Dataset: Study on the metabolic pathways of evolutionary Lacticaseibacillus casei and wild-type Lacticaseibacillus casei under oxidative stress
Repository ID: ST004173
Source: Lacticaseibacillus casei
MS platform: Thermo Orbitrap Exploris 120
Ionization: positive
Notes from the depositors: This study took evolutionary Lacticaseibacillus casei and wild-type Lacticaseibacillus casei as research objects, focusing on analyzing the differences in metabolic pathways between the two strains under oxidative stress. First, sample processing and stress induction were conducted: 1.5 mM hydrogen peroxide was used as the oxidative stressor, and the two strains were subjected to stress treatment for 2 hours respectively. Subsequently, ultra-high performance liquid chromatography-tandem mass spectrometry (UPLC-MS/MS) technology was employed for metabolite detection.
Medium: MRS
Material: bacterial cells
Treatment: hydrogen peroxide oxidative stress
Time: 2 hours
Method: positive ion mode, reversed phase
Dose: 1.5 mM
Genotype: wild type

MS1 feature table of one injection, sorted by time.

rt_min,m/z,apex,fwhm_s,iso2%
0.70,166.1081,2.7e6,1,-
0.70,410.1824,2.6e6,2,-
0.70,312.1666,2.5e6,2,-
0.70,271.6502,2.4e6,2,-
0.70,159.0765,2.3e6,4,-
0.70,408.2014,2.2e6,2,-
0.70,234.1450,2.2e6,1,-
0.70,232.1403,2.1e6,2,-
0.70,434.1886,1.9e6,3,-
0.70,186.1238,1.9e6,3,-
0.70,384.2065,1.4e7,3,-
0.70,274.1875,1.4e7,2,-
0.70,146.0925,1.3e7,2,-
0.70,243.1580,1.3e7,2,-
0.70,217.1294,1.2e7,2,-
0.70,152.0568,1.1e7,2,-
0.70,388.1829,1.1e7,2,-
0.70,427.7095,1.0e7,2,-
0.70,189.1235,9.7e6,2,-
0.70,288.2031,9.7e6,1,-
0.70,195.1236,9.2e6,2,-
0.70,233.1133,9.1e6,2,-
0.70,203.1027,8.5e6,2,-
0.70,249.1452,8.3e6,2,-
0.70,317.2185,7.9e6,2,-
0.70,144.6053,7.4e6,1,-
0.70,446.1886,7.3e6,2,-
0.70,159.1129,7.2e6,2,-
0.70,129.1023,7.2e6,2,-
0.70,257.1425,6.8e6,1,-
0.70,219.1340,6.8e6,2,-
0.70,333.2135,6.7e6,2,-
0.70,347.2291,6.7e6,2,-
0.70,167.1103,6.7e6,1,-
0.70,262.1396,6.7e6,2,-
0.70,420.1728,6.2e6,2,-
0.70,306.1666,5.8e6,2,-
0.70,522.1866,5.6e6,2,-
0.70,372.1880,5.6e6,3,-
0.70,445.2044,5.5e6,2,-
0.70,356.6910,5.5e6,2,-
0.70,246.1451,5.4e6,3,-
0.70,102.0914,5.2e6,2,-
0.70,391.1464,4.9e6,2,-
0.70,347.1561,4.8e6,2,-
0.70,641.3367,4.7e6,2,-
0.70,544.2726,4.7e6,1,-
0.70,352.6643,4.7e6,2,-
0.70,290.1348,4.7e6,3,-
0.70,451.7115,4.6e6,1,-
0.70,224.1281,4.6e6,3,-
0.70,188.1156,4.5e6,2,-
0.70,560.2312,4.4e6,2,-
0.70,247.1403,4.4e6,2,-
0.70,343.1728,4.2e6,2,-
0.70,263.6528,3.9e6,2,-
0.70,274.1397,3.8e6,2,-
0.70,310.1766,3.8e6,3,-
0.70,345.2247,3.8e6,2,-
0.70,320.1456,3.8e6,2,-
0.70,315.6553,3.6e6,2,-
0.70,334.1612,3.6e6,2,-
0.70,166.1207,3.5e6,2,-
0.70,485.3083,3.4e6,2,-
0.70,376.1824,3.3e6,2,-
0.70,395.1675,3.2e6,2,-
0.70,374.2400,3.2e6,2,-
0.70,188.1213,3.2e6,2,-
0.70,554.3051,3.1e6,2,-
0.70,767.4062,3.1e6,2,-
0.70,178.6001,3.1e6,1,-
0.70,345.1773,3.1e6,3,-
0.70,299.1716,3.0e6,2,-
0.70,359.1717,3.0e6,2,-
0.70,434.7174,3.0e6,2,-
0.70,334.6778,2.9e6,1,-
0.70,223.6341,2.9e6,2,-
0.70,375.2364,2.8e6,2,-
0.70,383.6961,2.7e6,2,-
0.70,400.1952,2.6e6,2,-
0.70,201.6267,2.6e6,2,-
0.70,338.1832,2.6e6,2,-
0.70,553.0015,2.6e6,2,-
0.70,194.6189,2.6e6,1,-
0.70,335.1452,2.5e6,2,-
0.70,552.7501,2.5e6,2,-
0.70,181.1260,2.5e6,1,-
0.70,403.2304,2.4e6,1,-
0.70,519.2047,2.3e6,2,-
0.70,231.6311,2.2e6,2,-
0.70,436.2403,2.1e6,1,-
0.70,222.6135,2.0e6,2,-
0.70,302.1348,1.9e6,1,-
0.70,309.6578,1.9e6,1,-
0.70,504.7288,1.9e6,2,-
0.70,549.0023,1.8e6,1,-
0.70,255.4612,1.8e6,2,-
0.71,214.6345,1.3e7,2,-
0.71,247.1289,1.1e7,2,-
0.71,148.0969,1.1e7,2,-
0.71,574.2471,1.1e7,2,-
0.71,201.0871,1.1e7,2,-
0.71,430.1933,9.8e6,2,-
0.71,162.0762,8.3e6,2,-
0.71,331.1614,7.8e6,2,-
0.71,236.1499,6.1e6,3,-
0.71,361.1718,6.0e6,2,-
0.71,501.2303,6.0e6,2,-
0.71,358.1719,5.8e6,2,-
0.71,174.1126,5.7e6,2,-
0.71,289.1510,5.2e6,3,-
0.71,303.1666,5.2e6,2,-
0.71,313.1748,5.0e6,3,-
0.71,397.2201,5.0e6,2,-
0.71,428.2620,4.8e6,2,-
0.71,558.2519,4.5e6,2,-
0.71,364.0654,4.4e6,2,-
0.71,275.1716,4.2e6,2,-
0.71,486.2309,4.2e6,2,-
0.71,471.2927,4.0e6,2,-
0.71,517.2256,3.9e6,2,-
0.71,389.2393,3.8e6,2,-
0.71,570.3002,3.7e6,2,-
0.71,329.1820,3.6e6,2,-
0.71,264.6609,3.6e6,2,-
0.71,607.7737,3.5e6,2,-
0.71,112.0870,3.4e6,2,-
0.71,305.1346,3.3e6,2,-
0.71,495.2168,3.2e6,1,-
0.71,186.0874,3.0e6,2,-
0.71,472.2031,2.9e6,2,-
0.71,202.6289,2.9e6,2,-
0.71,542.2572,2.9e6,2,-
0.71,402.1986,2.9e6,3,-
0.71,294.1187,2.8e6,3,-
0.71,415.1928,2.8e6,2,-
0.71,331.2342,2.8e6,2,-
0.71,356.1929,2.5e6,2,-
0.71,418.1926,2.4e6,1,-
0.71,342.1771,2.4e6,2,-
0.71,209.6367,2.4e6,1,-
0.71,333.1770,2.3e6,3,-
0.71,429.2087,2.3e6,2,-
0.71,360.1878,2.3e6,2,-
0.71,476.1989,2.3e6,2,-
0.71,377.1669,2.3e6,2,-
0.71,412.7173,2.2e6,1,-
0.71,388.2557,2.2e6,2,-
0.71,209.1266,2.1e6,3,-
0.71,602.2408,2.1e6,1,-
0.71,689.2727,2.1e6,2,-
0.71,521.2209,2.0e6,2,-
0.71,227.1027,2.0e6,3,-
0.71,357.6805,1.9e6,2,-
0.71,516.2424,1.9e6,2,-
0.71,460.2030,1.8e6,4,-
0.71,170.0813,1.2e7,2,-
0.71,230.1864,7.8e6,2,-
0.71,414.1977,6.6e6,3,-
0.71,406.2066,5.8e6,2,-
0.71,137.0458,3.8e6,7,-
0.71,385.1950,3.7e6,2,-
0.71,359.1563,2.1e6,3,-
0.71,473.7151,2.1e6,2,-
0.71,375.1881,2.1e6,2,-
0.72,171.0765,2.8e6,3,-
0.72,490.2145,2.8e6,3,-
0.73,237.1345,3.5e6,3,-
0.74,213.1234,9.8e6,2,-
0.74,149.0638,2.2e6,5,-
0.75,158.0924,6.8e6,2,-
0.75,304.1506,3.4e6,3,-
0.75,470.2362,3.4e6,4,-
0.75,176.1223,3.1e6,8,-
0.75,266.1234,1.0e7,4,-
0.75,226.1549,8.6e6,3,-
0.75,234.0972,2.9e6,5,-
0.75,414.0456,2.3e6,3,-
0.75,422.2498,2.2e6,3,-
0.76,106.0499,7.6e6,3,-
0.76,342.1396,4.4e6,5,-
0.76,310.1134,3.0e6,6,-
0.76,332.9673,2.6e6,4,-
0.76,118.0818,2.2e6,3,-
0.76,194.1175,1.9e6,4,-
0.76,120.0655,1.1e7,3,-
0.76,166.0533,7.9e6,4,-
0.76,134.0448,6.4e6,5,-
0.77,100.0757,1.2e7,1,-
0.77,182.0482,3.9e6,6,-
0.77,219.1338,2.6e6,2,-
0.77,261.0369,1.9e6,6,-
0.78,260.1604,2.9e6,4,-
0.78,426.0087,2.6e6,7,-
0.79,230.9901,6.4e6,5,7
0.79,427.0166,1.8e6,6,-
0.80,437.9727,2.3e6,5,-
0.80,344.1340,3.9e6,8,-
0.80,321.1723,2.3e6,5,-
0.81,124.0393,8.0e6,4,-
